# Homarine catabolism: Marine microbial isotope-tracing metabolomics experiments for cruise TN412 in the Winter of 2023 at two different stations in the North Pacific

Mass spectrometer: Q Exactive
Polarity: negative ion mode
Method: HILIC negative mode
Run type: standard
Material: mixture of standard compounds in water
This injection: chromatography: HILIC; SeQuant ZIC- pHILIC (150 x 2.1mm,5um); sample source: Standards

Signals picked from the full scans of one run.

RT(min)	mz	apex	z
10.23	241.084	6.1e4	-
10.23	97.003	5.6e4	-
10.25	94.004	8.1e4	-
10.28	125.035	2.1e5	-
10.28	76.003	7.5e4	-
10.29	94.029	1.1e5	-
10.31	61.005	5.7e4	-
10.32	784.151	3.9e5	1
10.32	193.998	1.4e5	-
10.32	304.104	1.2e5	-
10.34	61.001	1.6e5	-
10.34	578.188	1.5e5	-
10.34	486.158	7.6e4	-
10.37	79.956	8.8e4	-
10.38	129.003	6.2e4	-
10.40	391.572	3.4e5	2
10.40	96.959	1.1e5	-
10.42	61.036	7.1e4	-
10.43	408.119	5.7e4	-
10.45	61.017	2.6e5	-
10.45	316.089	9.1e4	-
10.46	82.040	5.6e5	-
10.46	61.017	3.3e5	-
10.46	227.045	1.9e5	-
10.49	456.101	1.2e5	-
10.49	289.070	7.0e4	-
10.51	141.001	1.1e5	-
10.54	275.063	1.3e5	-
10.54	183.067	1.2e5	-
10.54	188.057	8.6e4	-
10.54	239.105	8.0e4	-
10.54	237.089	7.2e4	-
10.55	86.024	3.1e5	-
10.55	119.024	1.4e5	-
10.55	178.062	9.0e4	-
10.55	95.060	8.1e4	-
10.55	122.071	7.3e4	-
10.55	205.073	7.1e4	-
10.55	193.073	6.8e4	-
10.55	230.105	6.7e4	-
10.55	242.104	5.6e4	-
10.57	81.045	6.2e5	-
10.57	131.035	6.0e5	-
10.57	134.035	5.9e5	-
10.57	130.040	5.8e5	1
10.57	66.009	5.8e5	-
10.57	122.035	5.7e5	-
10.57	80.964	5.6e5	-
10.57	118.040	5.6e5	-
10.57	157.051	5.4e5	-
10.57	150.066	5.3e5	-
10.57	171.067	5.3e5	1
10.57	123.055	5.1e5	-
10.57	133.051	5.1e5	1
10.57	159.067	4.7e5	-
10.57	110.035	4.5e5	-
10.57	65.997	4.3e5	-
10.57	95.024	4.0e5	-
10.57	111.055	3.7e5	-
10.57	124.051	3.7e5	-
10.57	175.062	3.5e5	-
10.57	162.067	3.4e5	-
10.57	108.019	3.3e5	-
10.57	186.078	3.3e5	-
10.57	93.008	3.1e5	-
10.57	138.066	2.9e5	-
10.57	67.029	2.8e5	-
10.57	97.040	2.8e5	-
10.57	69.008	2.8e5	-
10.57	149.046	2.8e5	-
10.57	121.040	2.7e5	-
10.57	173.083	2.6e5	-
10.57	146.071	2.5e5	-
10.57	96.056	2.4e5	-
10.57	76.987	2.4e5	-
10.57	98.024	2.3e5	-
10.57	172.062	2.2e5	-
10.57	177.078	2.1e5	-
10.57	116.024	2.1e5	-
10.57	187.062	2.1e5	-
10.57	108.056	2.0e5	-
10.57	160.051	1.9e5	-
10.57	161.046	1.9e5	-
10.57	137.035	1.9e5	-
10.57	99.019	1.8e5	-
10.57	173.046	1.7e5	-
10.57	111.019	1.6e5	-
10.57	135.067	1.6e5	-
10.57	146.035	1.6e5	-
10.57	135.055	1.6e5	-
10.57	104.024	1.6e5	-
10.57	161.083	1.6e5	-
10.57	184.062	1.5e5	-
10.57	84.019	1.4e5	-
10.57	133.040	1.4e5	-
10.57	210.078	1.3e5	-
10.57	200.094	1.3e5	-
10.57	117.019	1.2e5	-
10.57	120.019	1.2e5	-
10.57	165.078	1.2e5	-
